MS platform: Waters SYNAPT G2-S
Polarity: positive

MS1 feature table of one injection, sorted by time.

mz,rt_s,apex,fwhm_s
492.278,678,2.2e2,1
150.111,678,1.6e2,2
98.962,679,1.9e2,1
301.285,679,1.6e2,5
171.149,680,2.7e2,2
175.626,680,1.8e2,3
463.247,680,1.7e2,1
155.974,680,2.3e2,1
256.964,680,2.1e2,1
448.252,681,2.4e2,1
301.286,681,1.7e2,1
171.147,681,2.6e2,1
325.211,681,1.3e2,2
114.948,681,1.3e2,2
139.123,682,2.5e2,2
448.251,683,2.4e2,3
129.102,683,2.7e2,2
171.113,683,1.8e2,3
194.117,683,1.4e2,1
365.209,683,1.6e2,3
325.213,685,1.9e2,7
240.234,686,1.6e2,4
513.308,686,1.4e2,4
230.248,686,1.7e2,4
361.179,686,1.5e2,4
155.974,686,2.0e2,1
199.179,686,1.8e2,4
477.262,686,1.7e2,2
194.116,686,1.6e2,1
150.113,686,1.6e2,2
331.210,686,1.5e2,1
473.268,687,1.7e2,1
447.270,688,2.0e2,2
125.108,689,1.5e2,1
331.213,689,1.5e2,2
194.118,689,2.0e2,1
492.275,689,1.3e2,1
171.149,689,2.2e2,2
256.963,690,1.6e2,3
301.282,690,1.7e2,1
473.263,690,1.6e2,3
446.262,690,1.5e2,2
187.127,690,1.5e2,1
513.304,690,1.3e2,2
240.231,691,2.1e2,2
59.061,691,1.6e2,5
448.253,691,1.8e2,4
388.179,691,1.4e2,3
342.722,692,2.0e2,1
155.974,692,2.1e2,4
199.179,693,1.6e2,1
473.263,693,2.2e2,4
240.232,693,1.8e2,2
301.285,694,2.8e2,2
125.108,694,1.4e2,3
171.113,694,1.5e2,1
168.158,694,1.6e2,2
159.971,695,1.4e2,6
147.011,695,2.0e2,1
199.181,695,2.3e2,1
301.284,696,1.5e2,2
492.280,696,2.4e2,4
194.115,696,1.6e2,3
129.102,697,1.9e2,3
230.249,697,2.2e2,3
171.149,697,2.1e2,3
513.311,697,1.5e2,3
98.962,699,1.3e2,6
175.625,699,1.6e2,6
125.107,700,1.4e2,3
473.264,701,1.4e2,2
157.975,701,2.1e2,7
477.264,701,2.7e2,1
514.294,701,1.5e2,5
446.265,702,2.6e2,2
170.128,702,2.5e2,3
256.964,702,1.5e2,2
229.050,703,1.6e2,3
199.180,703,1.9e2,5
150.112,703,1.5e2,9
157.976,703,2.4e2,2
171.113,703,1.6e2,2
159.970,703,1.5e2,2
331.213,704,2.6e2,2
342.722,704,1.4e2,2
448.256,704,1.4e2,4
274.179,704,1.4e2,1
194.117,706,2.4e2,2
157.974,706,2.8e2,3
229.050,706,2.2e2,1
240.232,706,1.8e2,3
205.162,706,1.6e2,5
175.625,706,1.4e2,3
171.113,707,1.6e2,2
325.212,708,1.6e2,15
59.061,708,1.8e2,2
256.962,708,1.6e2,2
149.023,709,1.4e2,1
448.251,709,1.7e2,2
194.116,709,1.3e2,4
256.963,710,1.6e2,3
153.139,710,1.5e2,4
171.113,710,1.6e2,8
513.309,710,1.4e2,6
448.258,712,2.1e2,6
279.095,712,1.6e2,4
70.066,712,1.5e2,3
331.212,713,2.1e2,3
155.974,713,1.9e2,4
301.284,713,1.7e2,3
147.011,714,1.5e2,2
149.023,714,1.9e2,2
274.177,715,1.9e2,2
447.271,715,2.2e2,1
238.122,715,1.6e2,2
558.318,716,1.8e2,1
199.180,716,1.4e2,1
175.624,717,2.1e2,1
388.180,717,1.4e2,2
129.103,717,2.2e2,2
240.231,717,2.0e2,2
514.289,717,1.3e2,2
447.267,717,2.9e2,1
150.112,717,1.9e2,1
361.180,717,1.5e2,2
449.257,717,1.4e2,1
125.107,718,1.7e2,6
448.254,718,2.4e2,3
158.015,718,1.4e2,2
129.102,719,2.0e2,2
256.965,719,1.8e2,1
301.285,719,1.4e2,3
446.270,720,2.7e2,2
156.077,720,1.6e2,2
187.126,720,1.8e2,3
175.626,720,1.3e2,5
171.112,721,1.9e2,2
153.138,721,1.3e2,2
205.161,721,1.3e2,2
279.092,721,2.5e2,3
514.297,722,1.7e2,1
492.279,722,1.6e2,2
173.985,722,1.5e2,2
238.123,723,2.4e2,1
150.113,723,1.8e2,3
147.012,725,1.7e2,1
194.116,726,1.9e2,4
513.311,726,1.8e2,2
59.060,726,1.4e2,4
325.211,726,1.4e2,5
444.249,726,1.4e2,3
155.974,726,2.8e2,1
187.125,726,1.6e2,6
446.268,726,2.7e2,4
492.282,726,2.0e2,3
308.708,726,1.5e2,1
301.283,726,1.4e2,5
477.262,727,1.5e2,2
175.626,728,1.3e2,2
301.281,728,1.4e2,2
325.213,728,1.6e2,1
199.180,728,1.4e2,2
446.266,728,2.8e2,4
331.214,728,2.3e2,1
238.121,729,1.9e2,1
492.277,729,1.7e2,1
463.246,729,1.5e2,2
301.286,730,1.7e2,5
171.112,730,1.9e2,2
129.102,730,1.7e2,5
175.987,730,1.3e2,2
256.965,730,1.8e2,2
477.260,730,1.6e2,1
447.267,730,1.3e2,3
503.286,730,1.3e2,2
153.139,731,1.9e2,1
155.974,732,2.3e2,3
331.213,732,1.7e2,3
301.288,732,1.7e2,2
59.061,732,1.4e2,2
240.233,732,1.4e2,3
180.978,732,1.4e2,4
301.284,733,2.2e2,1
194.117,733,2.1e2,2
258.117,733,1.8e2,1
448.255,733,2.6e2,4
279.093,734,2.3e2,2
558.319,734,1.6e2,2
171.148,734,1.7e2,5
477.266,734,1.5e2,2
256.964,737,2.1e2,3
240.232,739,2.2e2,6
199.179,739,1.9e2,1
159.970,740,1.3e2,9
492.281,740,2.1e2,10
150.113,740,2.2e2,2
448.249,740,1.5e2,4
124.025,740,1.4e2,4
262.984,741,1.6e2,2
477.261,741,1.4e2,2
